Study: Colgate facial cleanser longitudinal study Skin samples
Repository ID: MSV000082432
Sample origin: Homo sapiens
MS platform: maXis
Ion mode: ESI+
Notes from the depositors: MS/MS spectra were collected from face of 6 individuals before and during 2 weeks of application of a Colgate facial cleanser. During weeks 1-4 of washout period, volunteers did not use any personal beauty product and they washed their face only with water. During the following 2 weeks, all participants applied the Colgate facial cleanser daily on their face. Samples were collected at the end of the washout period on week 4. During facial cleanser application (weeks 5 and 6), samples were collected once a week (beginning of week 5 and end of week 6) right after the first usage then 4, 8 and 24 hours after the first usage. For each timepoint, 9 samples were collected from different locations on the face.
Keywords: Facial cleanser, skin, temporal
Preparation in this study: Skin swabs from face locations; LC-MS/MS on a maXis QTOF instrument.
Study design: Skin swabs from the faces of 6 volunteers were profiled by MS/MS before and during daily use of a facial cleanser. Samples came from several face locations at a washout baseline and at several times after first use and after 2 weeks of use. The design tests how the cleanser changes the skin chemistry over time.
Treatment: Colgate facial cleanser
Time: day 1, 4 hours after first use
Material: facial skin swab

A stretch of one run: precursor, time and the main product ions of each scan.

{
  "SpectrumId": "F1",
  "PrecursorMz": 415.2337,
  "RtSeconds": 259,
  "moz": [95.050, 97.105, 107.084, 111.039, 118.052, 121.067, 167.073, 177.106, 187.102, 189.113, 193.124, 193.160, 196.117, 207.099, 209.111, 211.139, 227.129, 233.156, 235.097, 237.138, 245.143, 251.091, 263.125, 266.184, 283.148, 285.225, 291.226, 301.141, 301.760, 316.126, 323.147, 335.186, 369.262, 397.256, 413.182, 415.232],
  "int": [270, 285, 262, 210, 345, 305, 242, 246, 468, 214, 309, 290, 416, 246, 519, 341, 484, 290, 353, 234, 519, 198, 214, 297, 290, 234, 262, 321, 210, 242, 281, 230, 325, 377, 230, 999]
}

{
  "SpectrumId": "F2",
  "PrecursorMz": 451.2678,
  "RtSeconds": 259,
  "moz": [121.100, 123.079, 125.093, 160.126, 163.111, 171.100, 177.141, 183.103, 189.128, 193.117, 205.121, 207.066, 217.137, 221.130, 226.073, 227.131, 228.138, 231.073, 241.103, 243.120, 249.144, 263.121, 277.174, 293.182, 299.078, 331.182, 335.174, 337.108, 379.223, 387.225, 399.311, 415.227, 415.258, 419.224, 449.251, 451.263],
  "int": [127, 152, 127, 138, 230, 160, 119, 125, 111, 249, 101, 288, 97, 160, 165, 241, 191, 99, 113, 160, 107, 127, 111, 158, 103, 154, 123, 99, 99, 99, 132, 304, 165, 111, 646, 999]
}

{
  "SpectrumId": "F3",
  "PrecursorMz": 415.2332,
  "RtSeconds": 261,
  "moz": [97.103, 125.099, 126.098, 127.077, 143.067, 146.077, 153.088, 167.074, 179.088, 181.047, 191.051, 191.070, 195.105, 208.082, 214.172, 218.166, 220.071, 227.125, 233.083, 243.113, 263.101, 275.173, 297.130, 312.291, 313.198, 317.214, 335.227, 357.205, 361.244, 378.220, 396.291, 397.211, 399.234, 399.257, 413.245, 415.233],
  "int": [167, 620, 170, 185, 140, 190, 145, 224, 148, 153, 226, 150, 185, 180, 236, 172, 170, 170, 135, 160, 135, 177, 130, 226, 204, 148, 143, 128, 157, 170, 155, 172, 135, 143, 145, 999]
}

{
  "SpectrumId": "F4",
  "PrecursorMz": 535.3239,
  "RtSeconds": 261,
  "moz": [91.049, 108.087, 136.118, 157.083, 167.104, 177.055, 180.071, 208.107, 217.130, 223.136, 227.173, 231.129, 251.128, 268.162, 273.135, 307.108, 309.135, 309.167, 311.127, 320.328, 327.196, 328.188, 336.177, 337.194, 351.214, 365.158, 373.232, 374.361, 460.209, 470.269, 499.317, 517.313, 519.301, 533.301, 533.356, 535.323],
  "int": [57, 53, 52, 49, 44, 91, 54, 48, 50, 58, 57, 72, 106, 62, 47, 74, 68, 85, 61, 48, 52, 55, 48, 47, 52, 44, 48, 50, 51, 60, 52, 120, 95, 248, 75, 999]
}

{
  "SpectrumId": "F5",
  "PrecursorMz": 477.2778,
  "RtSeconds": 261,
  "moz": [121.103, 123.079, 137.059, 139.050, 143.106, 167.147, 171.100, 173.095, 177.080, 177.126, 182.128, 184.102, 189.109, 209.080, 227.133, 237.143, 254.136, 261.105, 263.095, 267.155, 299.137, 303.155, 305.141, 315.113, 356.128, 361.194, 361.279, 443.266, 458.249, 459.255, 460.223, 461.259, 474.244, 475.264, 475.303, 477.278],
  "int": [168, 209, 152, 168, 164, 164, 148, 277, 234, 295, 154, 168, 166, 175, 152, 154, 150, 164, 161, 150, 188, 188, 188, 175, 157, 177, 161, 152, 159, 227, 207, 150, 211, 999, 263, 509]
}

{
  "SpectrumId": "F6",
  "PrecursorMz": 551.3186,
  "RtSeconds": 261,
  "moz": [83.088, 87.046, 89.064, 114.964, 123.079, 133.084, 177.059, 177.100, 181.080, 187.108, 205.088, 205.130, 225.115, 236.096, 252.125, 270.937, 275.087, 287.108, 301.103, 333.193, 335.186, 337.105, 375.126, 394.227, 398.021, 409.218, 418.007, 418.181, 431.937, 433.241, 493.277, 521.303, 533.310, 549.294, 549.370, 551.313],
  "int": [151, 181, 170, 198, 143, 151, 143, 138, 164, 175, 145, 136, 179, 151, 213, 132, 190, 141, 185, 158, 371, 143, 145, 138, 138, 183, 136, 136, 136, 138, 241, 132, 136, 558, 535, 999]
}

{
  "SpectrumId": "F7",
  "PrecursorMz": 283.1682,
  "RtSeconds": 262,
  "moz": [85.103, 88.051, 96.090, 97.064, 105.064, 107.050, 107.082, 108.053, 115.093, 121.065, 122.072, 127.075, 133.065, 141.088, 173.096, 179.040, 183.092, 189.129, 190.132, 195.162, 197.056, 211.121, 223.167, 239.130, 241.016, 243.236, 244.229, 251.170, 252.038, 253.090, 261.234, 264.196, 265.183, 265.248, 281.132, 283.164],
  "int": [60, 70, 59, 46, 61, 492, 52, 198, 66, 56, 66, 51, 36, 48, 50, 50, 40, 223, 43, 63, 36, 75, 72, 39, 54, 83, 77, 37, 43, 43, 40, 54, 60, 43, 38, 999]
}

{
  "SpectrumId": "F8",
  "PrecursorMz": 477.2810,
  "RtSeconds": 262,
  "moz": [121.045, 125.096, 153.094, 163.113, 165.089, 169.122, 174.139, 179.099, 183.102, 195.138, 209.168, 211.134, 217.095, 227.155, 228.134, 229.125, 236.100, 242.166, 254.154, 275.170, 279.132, 291.193, 293.182, 319.125, 335.199, 346.214, 434.253, 443.258, 444.283, 444.321, 457.276, 459.274, 459.308, 461.314, 475.265, 477.285],
  "int": [114, 114, 147, 103, 98, 125, 87, 98, 87, 98, 108, 133, 102, 103, 182, 89, 122, 122, 89, 100, 109, 114, 127, 89, 108, 89, 124, 150, 90, 96, 112, 248, 198, 149, 999, 747]
}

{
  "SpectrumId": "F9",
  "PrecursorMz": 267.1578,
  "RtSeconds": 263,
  "moz": [101.060, 137.094, 143.070, 143.102, 151.145, 173.058, 181.116, 192.137, 203.016, 203.139, 207.142, 214.157, 231.171, 232.154, 241.194, 249.113, 249.193, 251.086, 251.168, 255.097, 265.232, 267.154],
  "int": [178, 127, 103, 77, 94, 62, 123, 26, 94, 80, 101, 95, 79, 123, 144, 52, 170, 65, 110, 88, 110, 999]
}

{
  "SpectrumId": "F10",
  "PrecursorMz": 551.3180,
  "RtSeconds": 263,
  "moz": [87.044, 90.094, 124.044, 125.101, 133.095, 137.066, 163.114, 165.100, 167.102, 175.117, 183.065, 197.121, 214.134, 223.131, 225.087, 233.117, 257.088, 261.139, 291.157, 293.132, 334.204, 349.208, 373.093, 375.224, 407.213, 407.239, 435.227, 475.238, 483.298, 517.286, 526.995, 535.310, 549.306, 549.369, 549.403, 551.317],
  "int": [149, 153, 146, 243, 151, 157, 146, 149, 149, 170, 170, 133, 138, 146, 146, 151, 146, 153, 236, 197, 151, 144, 160, 153, 179, 184, 354, 160, 157, 142, 144, 181, 634, 354, 179, 999]
}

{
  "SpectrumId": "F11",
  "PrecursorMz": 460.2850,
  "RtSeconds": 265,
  "moz": [125.094, 127.076, 139.114, 154.060, 170.048, 172.102, 177.104, 181.084, 193.081, 197.065, 209.158, 210.151, 215.130, 223.056, 237.095, 239.124, 247.126, 249.145, 267.157, 273.147, 283.204, 325.170, 369.130, 369.288, 378.120, 385.151, 409.255, 418.200, 422.254, 423.136, 425.245, 427.266, 441.233, 442.244, 458.232, 460.280],
  "int": [666, 441, 594, 441, 612, 468, 486, 909, 486, 459, 576, 576, 738, 648, 495, 576, 639, 684, 576, 666, 765, 540, 486, 450, 486, 603, 774, 450, 549, 468, 999, 846, 558, 855, 639, 945]
}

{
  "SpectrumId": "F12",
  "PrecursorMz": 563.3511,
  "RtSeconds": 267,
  "moz": [95.049, 141.088, 147.126, 155.104, 159.079, 167.093, 184.074, 211.132, 223.174, 234.109, 244.167, 249.106, 253.144, 270.180, 271.165, 289.177, 289.223, 295.092, 297.167, 312.144, 323.127, 323.174, 336.113, 339.137, 351.177, 447.284, 460.248, 461.296, 465.281, 477.203, 503.301, 507.297, 544.320, 545.326, 561.294, 563.357],
  "int": [289, 238, 217, 209, 251, 209, 238, 255, 242, 217, 313, 318, 368, 318, 213, 255, 251, 209, 205, 276, 276, 217, 213, 330, 259, 497, 376, 238, 301, 272, 268, 472, 268, 280, 773, 999]
}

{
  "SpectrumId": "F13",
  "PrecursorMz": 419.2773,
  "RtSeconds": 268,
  "moz": [99.079, 119.083, 151.036, 183.102, 189.115, 196.064, 199.099, 200.094, 212.169, 213.091, 219.105, 227.132, 247.174, 261.103, 261.150, 264.142, 268.169, 270.117, 285.103, 294.179, 296.122, 301.137, 319.230, 331.110, 336.306, 337.264, 340.165, 343.237, 361.219, 369.136, 399.254, 401.178, 401.224, 401.256, 417.159, 417.219],
  "int": [660, 446, 428, 535, 812, 562, 500, 508, 687, 687, 999, 526, 749, 473, 464, 526, 508, 598, 446, 794, 428, 642, 740, 490, 455, 481, 464, 464, 428, 446, 633, 544, 481, 571, 553, 910]
}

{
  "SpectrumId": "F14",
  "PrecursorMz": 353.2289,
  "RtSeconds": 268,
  "moz": [111.078, 125.099, 133.087, 135.087, 149.122, 151.120, 158.073, 163.073, 164.119, 170.099, 173.082, 173.134, 175.083, 181.085, 184.077, 189.121, 191.138, 199.120, 255.105, 255.143, 255.172, 257.045, 274.180, 279.192, 291.194, 293.167, 307.218, 320.153, 335.160, 335.225, 336.190, 336.229, 336.316, 351.216, 351.249, 353.232],
  "int": [64, 131, 157, 199, 66, 143, 92, 115, 88, 80, 131, 137, 117, 76, 96, 92, 64, 80, 80, 107, 72, 90, 197, 62, 159, 123, 66, 76, 98, 217, 137, 64, 131, 786, 159, 999]
}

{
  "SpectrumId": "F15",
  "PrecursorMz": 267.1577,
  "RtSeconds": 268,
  "moz": [153.059, 173.097, 175.111, 181.121, 183.105, 194.116, 207.140, 209.076, 219.209, 232.139, 249.139, 251.226, 267.155],
  "int": [121, 91, 95, 103, 89, 78, 87, 80, 84, 40, 103, 73, 999]
}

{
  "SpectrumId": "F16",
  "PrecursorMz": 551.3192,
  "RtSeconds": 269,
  "moz": [95.049, 95.082, 115.959, 175.078, 177.118, 184.074, 207.133, 227.122, 251.081, 251.116, 289.180, 290.215, 291.153, 293.099, 293.135, 307.200, 310.177, 319.195, 323.141, 324.932, 335.188, 355.113, 418.086, 434.935, 435.238, 440.466, 451.224, 451.669, 495.270, 517.177, 533.262, 533.302, 548.291, 549.307, 549.362, 551.319],
  "int": [66, 79, 92, 69, 63, 235, 79, 72, 75, 65, 77, 236, 98, 64, 77, 69, 90, 73, 75, 74, 180, 70, 68, 89, 76, 89, 64, 64, 70, 65, 102, 175, 85, 649, 213, 999]
}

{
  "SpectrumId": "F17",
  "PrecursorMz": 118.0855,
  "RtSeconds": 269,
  "moz": [118.040, 118.085, 118.458],
  "int": [106, 999, 24]
}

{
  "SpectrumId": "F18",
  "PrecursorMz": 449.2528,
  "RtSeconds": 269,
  "moz": [97.105, 151.118, 161.096, 171.100, 175.073, 191.106, 192.110, 193.126, 207.139, 209.148, 210.055, 210.095, 221.117, 237.120, 238.141, 245.146, 245.232, 249.147, 251.124, 259.156, 267.158, 277.148, 293.179, 305.171, 309.166, 349.186, 350.197, 351.212, 387.250, 395.238, 421.171, 430.245, 432.309, 447.226, 447.284, 449.256],
  "int": [57, 101, 57, 62, 123, 125, 65, 67, 64, 117, 61, 111, 116, 61, 67, 64, 74, 111, 58, 67, 81, 70, 87, 63, 90, 79, 66, 103, 78, 67, 93, 62, 73, 124, 140, 999]
}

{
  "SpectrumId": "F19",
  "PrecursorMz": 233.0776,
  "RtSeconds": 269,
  "moz": [160.052, 205.098, 214.022],
  "int": [949, 899, 999]
}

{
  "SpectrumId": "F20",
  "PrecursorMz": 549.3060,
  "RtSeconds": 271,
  "moz": [101.060, 117.089, 133.971, 143.103, 171.116, 175.111, 177.129, 179.103, 184.070, 205.127, 220.092, 223.174, 227.131, 235.129, 245.149, 249.142, 250.157, 251.090, 258.083, 261.105, 265.140, 273.052, 291.166, 313.182, 331.148, 335.182, 347.223, 349.209, 351.089, 417.236, 417.266, 447.266, 515.293, 547.286, 547.357, 549.312],
  "int": [180, 230, 221, 195, 202, 356, 208, 416, 246, 265, 227, 189, 328, 205, 217, 246, 255, 208, 259, 208, 199, 186, 186, 202, 183, 463, 217, 199, 205, 340, 240, 208, 199, 933, 914, 999]
}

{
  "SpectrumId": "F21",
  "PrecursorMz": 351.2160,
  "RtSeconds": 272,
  "moz": [91.055, 99.043, 100.048, 101.061, 137.052, 179.108, 181.118, 222.048, 223.168, 231.027, 233.148, 257.155, 261.205, 265.098, 268.093, 271.119, 275.198, 288.743, 291.112, 291.208, 293.163, 299.198, 307.236, 307.965, 309.200, 315.201, 317.084, 317.205, 331.188, 332.131, 334.207, 335.221, 335.267, 349.159, 349.202, 351.213],
  "int": [89, 106, 44, 81, 97, 86, 127, 92, 78, 62, 71, 76, 30, 44, 75, 54, 51, 76, 70, 44, 75, 81, 89, 22, 59, 79, 97, 73, 90, 95, 63, 103, 95, 114, 282, 999]
}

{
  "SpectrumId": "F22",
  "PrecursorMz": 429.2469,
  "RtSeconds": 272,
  "moz": [93.070, 99.079, 105.066, 107.084, 123.038, 130.061, 131.084, 135.114, 143.109, 151.114, 153.050, 181.123, 187.153, 205.122, 215.144, 219.141, 221.115, 221.146, 225.118, 230.180, 250.126, 257.140, 265.174, 281.198, 283.110, 294.248, 302.136, 323.197, 367.219, 377.268, 393.268, 395.280, 396.286, 408.152, 411.234, 411.265],
  "int": [174, 187, 161, 285, 198, 177, 161, 142, 142, 398, 140, 482, 155, 182, 192, 235, 171, 140, 166, 169, 148, 171, 179, 153, 163, 182, 153, 166, 155, 208, 174, 999, 195, 182, 206, 161]
}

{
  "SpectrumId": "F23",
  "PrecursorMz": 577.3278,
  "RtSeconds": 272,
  "moz": [135.076, 137.135, 157.097, 177.055, 183.116, 189.162, 191.103, 201.128, 224.103, 239.138, 241.142, 247.144, 253.084, 259.130, 265.134, 267.155, 269.128, 300.148, 307.091, 322.218, 334.199, 338.047, 351.179, 392.159, 417.259, 441.291, 457.278, 461.248, 465.200, 493.306, 494.664, 519.292, 529.297, 559.329, 575.347, 577.332],
  "int": [171, 196, 244, 193, 169, 171, 175, 247, 171, 175, 205, 193, 180, 214, 175, 193, 169, 199, 202, 199, 178, 193, 171, 180, 171, 196, 187, 301, 226, 205, 217, 259, 211, 367, 331, 999]
}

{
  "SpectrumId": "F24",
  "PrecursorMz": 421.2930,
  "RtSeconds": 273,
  "moz": [123.120, 128.065, 139.041, 163.073, 165.088, 183.048, 193.158, 194.119, 200.053, 205.085, 209.153, 211.137, 217.084, 232.174, 235.094, 249.152, 250.149, 291.197, 296.096, 303.164, 315.099, 331.190, 331.232, 337.221, 341.154, 359.210, 390.137, 397.125, 403.280, 404.286, 405.305, 407.145, 418.217, 419.133, 419.273, 421.289],
  "int": [35, 36, 37, 38, 65, 40, 45, 32, 50, 42, 60, 39, 51, 38, 51, 47, 42, 44, 37, 35, 75, 38, 34, 38, 35, 41, 39, 44, 64, 53, 60, 36, 34, 43, 214, 999]
}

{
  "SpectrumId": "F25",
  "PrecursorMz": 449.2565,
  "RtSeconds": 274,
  "moz": [91.055, 95.084, 135.114, 143.106, 145.083, 166.081, 191.183, 200.151, 207.150, 222.152, 227.124, 231.121, 237.225, 244.175, 247.130, 252.139, 261.179, 274.145, 275.172, 295.227, 319.236, 351.222, 391.221, 397.309, 407.079, 407.164, 412.231, 415.251, 421.184, 429.242, 432.204, 433.256, 440.139, 447.235, 447.284, 449.255],
  "int": [82, 74, 76, 71, 90, 104, 85, 105, 94, 117, 149, 76, 91, 93, 89, 101, 90, 91, 109, 74, 101, 76, 143, 70, 71, 83, 83, 91, 76, 128, 83, 147, 94, 337, 235, 999]
}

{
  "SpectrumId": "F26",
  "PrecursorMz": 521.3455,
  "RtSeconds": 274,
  "moz": [97.064, 135.114, 137.063, 151.111, 152.047, 157.098, 161.134, 166.055, 191.063, 208.094, 235.129, 253.138, 263.129, 264.095, 265.146, 281.127, 307.056, 307.121, 337.114, 347.271, 349.198, 357.199, 382.205, 401.265, 403.225, 419.242, 451.330, 451.480, 484.252, 501.318, 503.337, 504.260, 518.275, 519.245, 519.331, 521.340],
  "int": [41, 59, 62, 41, 43, 51, 43, 60, 41, 59, 45, 44, 56, 46, 43, 52, 63, 51, 56, 50, 56, 44, 44, 45, 48, 50, 42, 50, 52, 46, 49, 50, 71, 58, 450, 999]
}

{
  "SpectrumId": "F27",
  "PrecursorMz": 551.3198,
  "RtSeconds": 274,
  "moz": [141.088, 169.088, 181.050, 185.079, 199.153, 207.098, 223.158, 225.114, 239.114, 241.150, 243.147, 247.062, 249.105, 290.211, 291.197, 294.169, 309.167, 326.125, 333.206, 335.187, 342.161, 349.154, 350.196, 375.201, 384.135, 394.239, 479.331, 491.275, 516.327, 526.999, 531.299, 548.381, 549.267, 549.305, 549.382, 551.323],
  "int": [115, 105, 187, 122, 123, 143, 110, 106, 113, 145, 105, 101, 113, 191, 189, 137, 201, 154, 184, 133, 118, 111, 155, 116, 118, 127, 120, 111, 105, 132, 118, 115, 511, 736, 385, 999]
}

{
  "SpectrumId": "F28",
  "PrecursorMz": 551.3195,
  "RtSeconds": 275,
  "moz": [118.966, 119.959, 121.067, 135.073, 147.121, 181.091, 191.134, 197.088, 205.085, 221.114, 223.094, 231.142, 246.135, 247.179, 251.125, 251.171, 263.197, 291.162, 292.145, 293.170, 299.135, 312.196, 328.136, 335.173, 389.140, 393.187, 402.304, 433.234, 477.237, 495.311, 496.132, 534.323, 534.355, 549.300, 549.369, 551.314],
  "int": [215, 175, 217, 186, 192, 231, 195, 166, 181, 203, 327, 336, 195, 178, 203, 161, 217, 217, 189, 192, 206, 183, 161, 646, 223, 260, 161, 178, 164, 226, 178, 254, 172, 784, 666, 999]
}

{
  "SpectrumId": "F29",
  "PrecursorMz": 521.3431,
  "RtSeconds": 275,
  "moz": [93.071, 111.083, 143.103, 151.075, 159.093, 165.091, 167.103, 179.105, 191.112, 191.145, 193.126, 224.146, 250.910, 266.151, 279.161, 316.181, 321.921, 331.222, 339.243, 345.208, 347.215, 368.971, 376.172, 387.268, 389.258, 403.198, 423.255, 437.196, 441.168, 460.210, 462.268, 487.337, 488.274, 501.329, 519.328, 521.344],
  "int": [110, 86, 141, 69, 75, 78, 93, 76, 69, 76, 76, 59, 58, 71, 58, 64, 62, 85, 61, 63, 82, 73, 58, 71, 58, 59, 59, 78, 58, 59, 91, 65, 88, 92, 999, 765]
}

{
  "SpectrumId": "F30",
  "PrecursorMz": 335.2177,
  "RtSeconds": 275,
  "moz": [137.060, 147.079, 159.121, 163.090, 167.069, 177.106, 183.071, 183.106, 189.129, 205.155, 220.126, 234.179, 243.161, 276.185, 279.232, 287.141, 288.183, 293.176, 294.904, 295.142, 297.227, 301.119, 301.173, 317.255, 318.203, 319.153, 333.162, 333.191, 333.215],
  "int": [582, 549, 911, 231, 857, 450, 307, 768, 670, 395, 571, 626, 736, 318, 538, 483, 615, 593, 505, 637, 318, 340, 999, 670, 549, 692, 330, 428, 780]
}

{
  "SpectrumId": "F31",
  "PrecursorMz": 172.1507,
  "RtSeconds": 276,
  "moz": [104.071, 109.064, 114.091, 122.104, 125.100, 126.090, 128.107, 129.110, 141.102, 142.122, 150.020, 153.095, 154.126, 156.135, 157.138, 161.122, 168.134, 169.143, 172.148],
  "int": [232, 41, 310, 142, 124, 152, 999, 36, 173, 431, 103, 95, 434, 147, 145, 57, 90, 142, 589]
}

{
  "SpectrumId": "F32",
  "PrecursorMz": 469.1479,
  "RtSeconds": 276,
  "moz": [112.044, 133.086, 147.122, 183.102, 185.117, 195.067, 195.110, 211.091, 221.159, 240.227, 241.121, 259.146, 279.126, 282.184, 284.150, 297.158, 311.121, 321.163, 338.126, 417.144, 417.309, 433.263, 435.275, 467.279, 469.141],
  "int": [144, 84, 151, 67, 104, 74, 84, 90, 65, 75, 91, 67, 98, 114, 97, 53, 79, 26, 58, 72, 142, 86, 42, 47, 999]
}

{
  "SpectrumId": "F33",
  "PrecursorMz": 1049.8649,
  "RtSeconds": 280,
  "moz": [159.079, 181.106, 184.069, 205.042, 222.074, 235.098, 240.233, 241.159, 263.111, 280.241, 310.081, 319.100, 323.095, 325.173, 330.172, 343.298, 344.295, 359.227, 365.278, 366.261, 366.289, 381.243, 417.153, 421.233, 471.101, 483.294, 485.134, 586.263, 636.421, 663.403, 687.383, 708.572, 709.421, 755.340, 838.291, 1047.499],
  "int": [72, 103, 72, 81, 112, 100, 999, 68, 75, 112, 67, 84, 79, 92, 118, 814, 162, 68, 373, 86, 163, 68, 163, 78, 78, 100, 109, 67, 73, 98, 72, 87, 65, 93, 112, 75]
}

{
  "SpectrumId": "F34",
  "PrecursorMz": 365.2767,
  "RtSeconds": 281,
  "moz": [87.040, 109.093, 112.076, 125.052, 126.051, 139.105, 149.134, 167.073, 176.159, 184.071, 187.111, 201.112, 211.130, 213.109, 223.091, 227.124, 240.228, 243.105, 251.110, 262.204, 265.144, 275.097, 278.214, 295.182, 303.085, 305.267, 307.189, 307.268, 346.174, 347.195, 347.256, 349.199, 363.171, 363.203, 363.254, 365.276],
  "int": [102, 70, 172, 94, 169, 101, 78, 216, 104, 71, 65, 156, 73, 101, 71, 83, 81, 102, 88, 86, 70, 70, 89, 67, 68, 93, 73, 123, 67, 80, 96, 119, 127, 184, 91, 999]
}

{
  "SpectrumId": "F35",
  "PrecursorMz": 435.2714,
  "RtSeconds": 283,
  "moz": [97.096, 125.097, 149.096, 165.089, 166.095, 183.118, 191.104, 193.091, 213.042, 217.106, 221.085, 227.116, 228.120, 231.122, 245.064, 249.146, 249.185, 251.135, 262.166, 264.218, 267.152, 276.205, 281.188, 297.181, 333.197, 335.172, 336.196, 359.160, 369.166, 375.205, 417.233, 433.185, 433.224, 433.257, 433.304, 435.272],
  "int": [53, 38, 38, 39, 50, 45, 53, 54, 41, 52, 40, 38, 54, 41, 38, 40, 41, 44, 44, 40, 41, 56, 38, 44, 50, 40, 44, 50, 63, 42, 50, 50, 47, 225, 69, 999]
}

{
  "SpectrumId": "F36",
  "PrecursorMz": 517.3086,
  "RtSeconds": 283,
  "moz": [97.067, 119.082, 143.071, 143.103, 164.927, 166.098, 167.109, 170.127, 173.082, 175.105, 176.052, 189.108, 193.082, 194.158, 227.109, 230.139, 249.152, 252.127, 253.137, 253.171, 258.120, 267.162, 274.139, 275.163, 317.178, 319.188, 334.182, 375.256, 386.267, 459.282, 461.308, 481.331, 481.367, 490.297, 501.320, 515.368],
  "int": [704, 491, 590, 663, 516, 606, 909, 541, 606, 614, 458, 573, 688, 606, 532, 606, 999, 598, 622, 704, 524, 524, 581, 467, 524, 475, 565, 704, 532, 467, 557, 458, 483, 508, 483, 467]
}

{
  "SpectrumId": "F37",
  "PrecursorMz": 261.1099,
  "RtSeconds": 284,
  "moz": [185.156, 187.149, 201.172, 209.155, 243.156, 261.112],
  "int": [94, 132, 70, 79, 211, 999]
}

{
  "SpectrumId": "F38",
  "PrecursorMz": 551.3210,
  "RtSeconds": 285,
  "moz": [95.090, 104.070, 114.096, 127.078, 137.056, 143.070, 144.117, 151.070, 157.099, 175.145, 179.043, 197.070, 205.121, 219.225, 229.165, 233.116, 237.100, 257.194, 271.212, 295.118, 318.222, 333.164, 335.173, 368.201, 379.247, 400.142, 419.312, 478.211, 484.319, 493.327, 515.297, 531.307, 549.270, 549.311, 549.363, 551.326],
  "int": [319, 260, 237, 249, 264, 330, 280, 505, 237, 249, 257, 233, 299, 284, 249, 276, 233, 253, 284, 291, 303, 338, 288, 260, 284, 237, 249, 257, 237, 241, 408, 338, 478, 715, 237, 999]
}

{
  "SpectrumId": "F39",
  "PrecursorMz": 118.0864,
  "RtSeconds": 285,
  "moz": [94.941, 118.086],
  "int": [169, 999]
}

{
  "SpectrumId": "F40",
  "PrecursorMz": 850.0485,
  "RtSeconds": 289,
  "moz": [207.136, 228.112, 231.142, 235.978, 240.235, 245.932, 246.915, 255.922, 299.926, 319.929, 344.942, 368.986, 411.936, 431.974, 523.962, 543.966, 563.960, 655.972, 675.975, 677.970, 808.002, 809.012, 810.003, 850.043],
  "int": [32, 23, 20, 20, 21, 27, 32, 20, 49, 58, 29, 26, 39, 20, 38, 64, 32, 57, 151, 23, 999, 120, 24, 346]
}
